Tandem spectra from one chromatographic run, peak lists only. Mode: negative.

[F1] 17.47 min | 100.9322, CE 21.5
[100.932, 1000] [69.999, 34] [69.994, 9]

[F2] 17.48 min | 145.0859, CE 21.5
[115.919, 1000] [100.932, 602] [116.919, 99] [101.932, 62] [99.924, 54] [101.059, 50] [116.927, 39] [83.049, 34] [145.086, 34] [99.080, 22]

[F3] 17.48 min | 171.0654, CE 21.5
[127.075, 1000] [171.066, 529] [71.021, 347] [127.111, 195] [109.064, 147] [160.072, 86] [78.037, 83]

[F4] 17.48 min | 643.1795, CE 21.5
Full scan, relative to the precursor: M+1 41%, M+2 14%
[158.975, 1000] [115.920, 461] [100.932, 194] [71.017, 46] [321.301, 41] [170.906, 41] [81.088, 40] [288.357, 40] [55.903, 39] [64.956, 36]

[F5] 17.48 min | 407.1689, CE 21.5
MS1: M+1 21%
[112.984, 1000] [150.074, 70] [356.031, 61] [71.948, 55]

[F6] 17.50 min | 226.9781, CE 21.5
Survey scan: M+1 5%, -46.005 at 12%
[112.984, 1000] [68.994, 81] [158.974, 23] [183.138, 20]

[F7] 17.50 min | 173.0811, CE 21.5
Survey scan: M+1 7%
[173.081, 1000] [111.080, 586] [129.878, 212] [116.927, 177] [99.924, 168] [115.919, 134] [129.091, 75] [59.012, 50] [100.933, 45] [129.055, 37]

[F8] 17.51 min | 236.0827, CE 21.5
[178.040, 1000] [176.025, 917] [174.009, 319] [103.919, 299] [91.930, 287] [236.083, 154] [204.939, 120] [161.849, 100] [87.924, 92] [145.931, 91]

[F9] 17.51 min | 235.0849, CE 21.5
[145.016, 1000] [146.959, 577] [202.939, 503] [90.932, 501] [102.932, 293] [106.927, 221] [89.924, 167] [128.984, 167] [173.011, 167] [178.040, 162]

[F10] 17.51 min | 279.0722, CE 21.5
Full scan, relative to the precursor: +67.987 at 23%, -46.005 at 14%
[129.018, 1000] [99.007, 357] [269.896, 258] [173.008, 227] [175.039, 225] [234.916, 224]

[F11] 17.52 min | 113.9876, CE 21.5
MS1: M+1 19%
[68.994, 1000] [69.998, 829] [97.930, 175] [113.988, 168] [59.049, 43] [82.086, 20]

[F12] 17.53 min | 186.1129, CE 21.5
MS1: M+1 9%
[186.113, 1000] [125.096, 567] [158.892, 219] [142.897, 123] [139.888, 38] [127.888, 35] [97.913, 26] [142.095, 26] [59.012, 25]

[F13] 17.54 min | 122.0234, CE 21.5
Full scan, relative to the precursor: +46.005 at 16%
[122.023, 1000] [94.028, 359] [71.183, 263] [71.187, 130] [71.190, 113] [71.177, 89] [98.463, 71] [80.273, 71] [85.654, 67] [64.595, 67]

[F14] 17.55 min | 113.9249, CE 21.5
[113.925, 1000] [68.994, 631] [69.998, 503] [97.930, 114] [59.049, 20] [76.967, 14] [57.033, 13]

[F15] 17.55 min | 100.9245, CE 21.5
[100.932, 1000] [100.925, 384] [99.924, 356] [100.898, 7] [100.963, 7] [101.023, 6]

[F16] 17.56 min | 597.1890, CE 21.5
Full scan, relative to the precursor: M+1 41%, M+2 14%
[158.974, 1000] [115.919, 371] [70.881, 179] [112.984, 130] [100.932, 129] [360.255, 37] [339.355, 36] [345.977, 29] [147.038, 28] [111.847, 27]

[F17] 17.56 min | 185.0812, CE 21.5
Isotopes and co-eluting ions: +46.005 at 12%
[156.894, 1000] [141.091, 733] [140.899, 730] [185.081, 456] [71.009, 174] [123.080, 116] [125.096, 106] [71.004, 91] [127.888, 85] [138.889, 60]

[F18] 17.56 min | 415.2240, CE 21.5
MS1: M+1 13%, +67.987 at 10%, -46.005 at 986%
[70.451, 1000] [70.447, 438] [358.590, 195] [251.908, 189] [346.658, 189] [337.729, 188] [60.307, 185] [68.618, 156]

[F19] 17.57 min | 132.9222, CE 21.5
[115.919, 1000] [132.922, 195] [100.932, 83] [116.920, 34]

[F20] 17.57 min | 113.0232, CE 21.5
[68.994, 1000]

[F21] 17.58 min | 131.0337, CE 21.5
[113.925, 1000] [99.924, 394] [87.044, 360] [131.033, 207] [85.064, 149] [97.884, 52]

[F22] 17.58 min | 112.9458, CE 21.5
[68.994, 1000]

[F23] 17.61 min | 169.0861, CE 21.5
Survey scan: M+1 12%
[125.096, 1000] [169.086, 460] [71.048, 101] [125.060, 59] [83.049, 44] [97.064, 34]

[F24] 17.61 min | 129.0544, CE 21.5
[99.924, 1000] [85.028, 798] [129.054, 323] [112.966, 182] [101.941, 180] [55.052, 162]

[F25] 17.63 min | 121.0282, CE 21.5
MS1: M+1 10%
[121.028, 1000] [94.028, 36]

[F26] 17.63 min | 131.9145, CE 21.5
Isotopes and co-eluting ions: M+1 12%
[115.919, 1000] [99.924, 94] [100.932, 65]

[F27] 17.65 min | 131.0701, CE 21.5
[113.925, 1000] [99.924, 407] [131.070, 329] [87.044, 306] [85.064, 127] [113.023, 65]

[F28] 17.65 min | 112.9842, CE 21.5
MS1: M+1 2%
[68.994, 1000] [112.984, 100]

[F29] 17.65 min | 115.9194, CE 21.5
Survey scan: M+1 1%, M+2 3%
[115.919, 1000] [99.924, 127] [71.177, 16]

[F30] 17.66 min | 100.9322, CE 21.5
[100.932, 1000] [69.999, 35]

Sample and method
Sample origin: Solanum lycopersicum
Acquired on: Thermo Q Exactive Plus Orbitrap
Treatment: hypoxia (48 h waterlogging)
Material: roots
Extract: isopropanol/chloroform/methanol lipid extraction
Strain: Moneymaker
Method: C30 reversed phase, negative mode
Dataset: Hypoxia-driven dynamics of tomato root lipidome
